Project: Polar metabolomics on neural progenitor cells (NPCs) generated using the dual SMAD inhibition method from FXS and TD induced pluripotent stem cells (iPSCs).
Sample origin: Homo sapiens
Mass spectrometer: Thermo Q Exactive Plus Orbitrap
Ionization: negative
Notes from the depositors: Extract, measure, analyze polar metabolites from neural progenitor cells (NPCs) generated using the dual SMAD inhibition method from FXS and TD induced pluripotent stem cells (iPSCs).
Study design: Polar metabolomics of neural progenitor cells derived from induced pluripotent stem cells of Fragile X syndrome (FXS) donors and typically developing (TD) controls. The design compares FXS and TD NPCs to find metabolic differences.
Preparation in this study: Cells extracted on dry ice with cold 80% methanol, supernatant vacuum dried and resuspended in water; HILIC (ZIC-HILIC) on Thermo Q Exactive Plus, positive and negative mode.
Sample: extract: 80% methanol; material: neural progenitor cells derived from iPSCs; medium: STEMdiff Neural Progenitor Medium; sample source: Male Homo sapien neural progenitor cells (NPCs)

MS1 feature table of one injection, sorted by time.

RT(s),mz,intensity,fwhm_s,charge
491,145.067,7.1e5,4,-
491,374.054,3.3e5,10,-
491,291.131,3.0e5,6,-
491,292.059,2.9e5,7,-
491,152.082,2.7e5,8,-
491,126.002,2.3e5,7,-
491,85.039,2.1e5,7,-
491,259.057,1.3e5,10,-
491,257.078,5.8e5,11,1
491,320.082,2.1e5,9,1
492,663.106,1.0e6,10,1
492,167.043,9.9e5,24,-
492,278.999,7.5e5,17,-
492,357.027,4.9e5,10,-
492,88.011,3.1e5,13,-
492,145.117,2.6e5,7,-
492,122.032,1.5e5,8,-
492,360.074,1.5e5,10,-
492,356.031,1.4e5,11,-
494,145.055,8.5e5,11,-
494,367.052,6.8e5,16,1
494,101.071,6.4e5,13,-
494,164.071,2.1e5,18,-
494,232.983,1.8e5,13,-
494,319.048,1.8e5,10,-
494,211.001,1.4e5,6,-
494,278.002,2.1e5,15,-
495,201.021,8.1e5,11,-
495,253.002,8.1e5,13,-
495,838.135,7.7e5,8,-
495,300.040,7.7e5,10,1
495,437.020,4.5e5,10,1
495,176.155,3.9e5,13,-
495,123.901,3.4e5,13,-
495,127.002,3.4e5,8,-
495,145.004,2.8e5,8,-
495,234.991,2.8e5,12,-
495,860.115,2.5e5,6,-
495,390.037,2.4e5,10,-
495,393.048,2.3e5,14,1
495,541.090,2.1e5,8,-
495,124.047,2.1e5,8,-
495,273.042,1.8e5,4,-
495,329.079,1.6e5,13,-
495,372.031,2.8e5,9,-
495,436.024,1.3e5,10,-
497,322.022,3.6e5,7,-
497,284.268,2.9e5,98,-
497,143.070,2.7e5,74,-
497,123.066,2.4e5,16,-
497,389.013,2.3e5,7,-
497,157.086,1.9e5,16,-
497,391.033,8.3e5,10,1
497,378.073,4.5e5,8,-
497,273.006,2.0e5,8,-
498,174.066,6.7e5,18,-
498,214.035,4.7e5,15,-
498,373.022,4.4e5,8,1
498,199.062,4.1e5,18,-
498,185.046,4.0e5,20,-
498,196.054,3.9e5,11,-
498,115.050,3.3e5,51,-
498,217.084,3.2e5,10,-
498,192.077,3.0e5,13,-
498,174.997,2.6e5,7,-
498,187.081,2.4e5,10,-
498,207.052,2.2e5,7,-
498,215.068,2.2e5,13,-
498,194.056,2.1e5,17,-
498,144.019,2.0e5,10,-
498,129.029,2.0e5,20,-
498,519.096,2.0e5,8,1
498,181.072,1.9e5,16,-
498,272.115,1.9e5,4,-
498,232.120,1.5e5,4,-
498,262.094,1.5e5,4,-
498,246.063,1.4e5,4,-
498,371.083,5.5e5,7,-
498,489.133,2.5e5,13,-
498,571.054,2.5e5,8,1
498,385.063,2.4e5,18,-
499,76.987,3.1e5,17,-
501,341.109,4.0e5,11,1
501,209.030,3.5e5,37,-
501,299.097,3.5e5,6,-
501,134.864,2.0e5,10,-
501,203.020,1.9e5,6,-
501,345.063,1.5e5,8,-
501,337.078,3.4e5,10,1
502,190.061,3.6e5,18,-
502,155.035,3.6e5,18,-
502,143.035,3.1e5,8,-
502,212.057,3.0e5,24,-
502,99.055,2.9e5,30,-
502,155.045,2.8e5,18,-
502,115.029,2.8e5,18,-
502,132.039,2.4e5,14,-
502,106.036,2.4e5,6,-
502,182.046,2.3e5,13,-
502,158.054,2.3e5,14,-
502,180.041,2.1e5,16,-
502,188.047,2.0e5,10,-
502,353.073,1.9e5,7,-
502,526.073,1.7e5,7,1
502,123.038,1.7e5,13,-
502,234.063,1.6e5,4,-
502,209.067,1.5e5,6,-
502,471.105,3.4e5,10,1
502,364.089,3.2e5,7,1
502,504.092,2.4e5,6,-
502,355.980,1.5e5,10,-
504,356.976,6.7e5,9,1
504,144.066,4.2e5,13,-
504,412.032,2.8e5,7,1
504,149.054,2.5e5,20,-
504,171.102,2.0e5,17,-
504,117.054,1.8e5,7,-
504,137.071,1.8e5,16,-
504,126.055,1.7e5,14,-
504,185.111,1.5e5,7,-
504,496.111,1.9e5,6,1
504,474.115,1.7e5,7,-
505,102.055,6.4e5,7,-
505,170.046,3.2e5,18,-
505,90.970,2.4e5,20,-
505,431.091,2.1e5,11,-
505,193.035,2.1e5,14,-
505,74.992,1.7e5,20,-
505,302.100,1.5e5,11,-
505,299.025,1.3e5,10,-
505,344.032,2.0e5,15,-
505,377.002,1.8e5,8,-
505,490.094,1.4e5,8,1
506,265.019,2.2e5,7,-
506,118.003,2.2e5,14,-
506,94.037,1.9e5,16,-
506,199.098,1.4e5,7,-
506,481.101,1.3e5,10,-
507,350.041,1.7e5,10,-
508,657.125,5.4e5,11,-
508,76.003,4.8e5,27,-
508,243.062,2.5e5,11,-
508,153.035,1.9e5,8,-
508,306.042,1.9e5,10,-
508,73.015,1.3e5,7,-
508,328.047,1.9e5,10,-
508,306.026,1.2e5,6,-
509,76.969,1.1e6,51,-
509,204.051,6.1e5,10,-
509,354.061,4.0e5,7,-
509,219.088,2.6e5,14,-
509,187.098,2.1e5,8,-
509,295.094,2.0e5,13,-
509,149.082,1.3e5,13,-
509,322.071,1.3e5,10,-
510,288.066,5.6e5,11,1
510,410.050,2.7e5,10,-
511,76.519,3.1e5,11,-
511,498.104,2.6e5,10,-
511,153.066,2.3e5,21,-
511,651.114,2.1e5,11,1
511,207.014,1.7e5,10,-
511,304.061,5.2e5,10,-
511,488.028,3.2e5,11,-
511,361.119,2.8e5,11,-
511,305.045,2.1e5,8,-
511,658.128,1.2e5,11,-
512,117.020,6.1e5,18,-
512,78.957,2.9e5,6,-
512,254.078,2.8e5,11,-
512,167.996,2.7e5,7,-
512,147.055,2.6e5,14,-
512,187.073,2.3e5,7,-
512,143.045,2.2e5,8,-
512,106.048,2.1e5,14,-
512,197.057,2.0e5,6,-
512,168.077,2.0e5,17,-
512,122.054,1.9e5,11,-
512,206.068,1.9e5,6,-
512,121.003,1.8e5,8,-
512,176.065,1.7e5,8,-
512,188.082,1.7e5,6,-
512,152.082,1.7e5,13,-
512,167.046,1.7e5,7,-
512,100.998,1.5e5,7,-
512,303.493,1.5e5,6,-
512,92.013,1.5e5,7,-
512,131.060,1.4e5,6,-
512,308.693,1.3e5,10,-
512,459.087,4.4e5,6,1
512,306.105,1.7e5,11,-
512,228.099,1.4e5,11,-
513,382.100,3.0e5,7,1
513,481.069,1.7e5,7,-
514,264.109,1.8e5,10,-
514,475.098,1.8e5,8,-
514,497.096,1.7e5,8,-
515,156.029,1.0e6,4,-
515,521.133,4.7e5,6,1
515,199.170,3.7e5,25,-
515,96.976,3.2e5,30,-
515,249.150,1.6e5,35,-
515,250.093,1.5e5,10,-
515,350.073,2.5e5,8,-
515,543.115,1.4e5,6,-
516,511.125,2.0e5,6,-
516,321.037,1.4e5,6,-
516,337.063,1.3e5,6,-
517,489.143,3.8e5,6,1
517,383.084,1.6e5,7,-
518,168.027,7.8e5,10,-
518,137.060,3.4e5,103,-
518,343.076,3.3e5,7,1
518,174.060,3.2e5,7,-
518,315.069,2.5e5,7,-
518,171.102,2.3e5,7,-
519,172.929,4.2e5,13,-
519,175.161,4.0e5,13,-
519,147.042,3.7e5,11,-
519,157.032,2.0e5,7,-
519,371.071,1.6e5,12,-
519,236.094,1.5e5,4,-
521,115.014,6.1e5,11,-
521,137.046,5.0e5,31,-
521,112.003,3.2e5,8,-
521,695.245,3.1e5,6,1
521,76.987,3.1e5,6,-
521,141.066,2.8e5,31,-
521,125.071,2.5e5,21,-
521,151.025,2.4e5,7,-
521,157.086,2.2e5,52,-
521,233.068,2.1e5,4,-
521,287.102,2.0e5,7,-
521,101.034,1.7e5,6,-
521,105.037,1.6e5,7,-
521,299.090,1.5e5,4,-
521,229.092,1.4e5,4,-
521,224.068,1.4e5,6,-
521,326.137,1.3e5,4,-
521,659.232,1.3e5,6,-
521,351.094,1.5e5,13,-
522,134.046,9.4e5,15,-
522,71.012,2.7e5,10,-
522,97.107,2.1e5,7,-
522,244.046,1.3e5,4,-
523,204.088,7.5e5,10,-
523,174.028,6.2e5,14,-
523,218.035,3.9e5,13,-
523,397.115,3.5e5,10,1
523,226.048,2.8e5,10,-
523,98.972,2.6e5,13,-
523,123.992,2.4e5,11,-
523,256.095,2.4e5,4,-
523,196.022,2.2e5,14,-
523,192.088,2.0e5,6,-
525,191.057,1.1e6,10,-
525,196.062,1.1e6,10,-
525,161.082,1.1e6,10,-
525,117.020,1.1e6,10,-
525,178.061,1.1e6,10,-
525,120.019,1.0e6,10,-
525,228.064,1.0e6,10,-
525,174.077,9.8e5,10,-
525,193.072,9.7e5,10,-
525,200.057,9.6e5,8,-
525,183.067,9.6e5,10,-
525,237.089,9.5e5,3,-
525,165.077,9.0e5,10,-
525,159.030,8.9e5,7,-
525,158.035,8.9e5,8,-
525,205.072,8.8e5,10,-
525,203.093,8.7e5,10,-
525,160.062,8.6e5,28,-
525,156.056,8.5e5,10,-
525,229.084,8.5e5,4,-
525,212.093,8.4e5,11,-
525,162.077,8.4e5,10,-
525,169.051,8.2e5,10,-
525,199.073,8.0e5,6,-
525,177.041,8.0e5,11,-
525,155.035,8.0e5,10,-
525,226.073,7.7e5,4,-
525,203.057,7.6e5,10,-
525,199.062,7.5e5,10,-
525,241.084,7.5e5,4,-
525,255.100,7.4e5,3,-
525,230.104,7.2e5,4,-
525,135.019,7.1e5,10,-
525,143.035,6.7e5,8,-
525,427.125,6.7e5,9,1
525,217.073,6.6e5,6,-
525,189.041,6.5e5,6,-
525,172.051,6.2e5,10,-
525,176.082,6.2e5,10,-
525,162.030,6.2e5,11,-
525,185.046,6.0e5,10,-
525,149.035,5.9e5,10,-
525,223.073,5.7e5,3,-
525,213.078,5.5e5,10,-
525,253.084,5.5e5,4,-
525,92.032,5.5e5,10,-
525,232.084,5.3e5,4,-
525,224.094,5.2e5,4,-
525,269.116,5.0e5,4,-
525,123.030,5.0e5,6,-
525,252.100,5.0e5,3,-
525,190.061,5.0e5,10,-
525,230.068,4.9e5,4,-
525,251.105,4.8e5,4,-
525,117.045,4.6e5,10,-
525,267.100,4.6e5,4,-
525,219.088,4.6e5,10,-
525,180.077,4.6e5,10,-
525,257.116,4.4e5,4,-
525,227.068,4.3e5,3,-
525,250.085,4.2e5,3,-
525,115.029,4.1e5,10,-
525,220.083,4.0e5,4,-
525,144.019,3.9e5,11,-
525,153.029,3.8e5,18,-
525,243.075,3.8e5,10,1
525,264.100,3.7e5,3,-
525,231.099,3.7e5,4,-
525,187.073,3.7e5,10,-
525,235.073,3.6e5,3,-
525,278.116,3.5e5,3,-
525,187.081,3.5e5,4,-
525,221.068,3.3e5,4,-
525,108.032,3.2e5,4,-
525,271.095,3.2e5,4,-
525,242.068,3.2e5,3,-
525,137.071,3.1e5,4,-
525,108.044,3.1e5,10,-
525,186.066,3.1e5,6,-
525,249.089,3.1e5,4,-
525,160.070,3.1e5,7,-
525,240.100,3.0e5,3,-
525,234.099,3.0e5,4,-
525,259.095,2.9e5,9,-
525,231.089,2.9e5,8,-
525,227.093,2.9e5,4,-
525,167.056,2.8e5,4,-
525,122.024,2.8e5,68,-
525,257.079,2.8e5,6,-
525,312.122,2.8e5,4,-
525,72.008,2.8e5,59,-
525,229.073,2.8e5,4,-
525,268.095,2.7e5,4,-
525,357.107,2.7e5,10,-
525,250.094,2.7e5,4,-
525,226.084,2.6e5,6,-
525,238.073,2.6e5,4,-
525,226.109,2.6e5,4,-
525,270.111,2.6e5,3,-
525,283.095,2.6e5,3,-
525,124.014,2.6e5,4,-
525,308.127,2.5e5,4,-
525,167.035,2.5e5,8,-
525,273.111,2.4e5,4,-
525,239.068,2.4e5,6,-
525,260.115,2.4e5,3,-
525,165.066,2.4e5,4,-
525,256.084,2.3e5,6,-
525,207.052,2.3e5,6,-
525,167.045,2.3e5,6,-
525,245.079,2.2e5,4,-
525,204.052,2.2e5,6,-
525,224.057,2.2e5,3,-
525,299.126,2.1e5,4,-
525,248.079,2.1e5,4,-
525,229.109,2.0e5,4,-
525,262.095,2.0e5,4,-
525,252.089,2.0e5,3,-
525,85.039,2.0e5,7,-
525,269.079,2.0e5,4,-
525,223.083,2.0e5,4,-
525,254.116,2.0e5,4,-
525,225.078,2.0e5,4,-
525,263.105,2.0e5,4,-
525,233.068,1.9e5,4,-
525,245.115,1.9e5,4,-
525,276.100,1.9e5,6,-
525,279.100,1.9e5,4,-
525,243.063,1.9e5,4,-
525,310.106,1.9e5,4,-
525,231.063,1.9e5,4,-
525,284.090,1.8e5,4,-
525,321.122,1.8e5,4,-
525,185.154,1.8e5,17,-
525,247.095,1.8e5,4,-
525,262.085,1.8e5,4,-
525,271.131,1.8e5,4,-
525,445.091,1.7e5,13,1
525,221.104,1.7e5,4,-
525,248.115,1.7e5,4,-
525,292.096,1.7e5,4,-
525,301.106,1.7e5,4,-
525,254.079,1.6e5,4,-
525,256.120,1.6e5,4,-
525,287.126,1.6e5,4,-
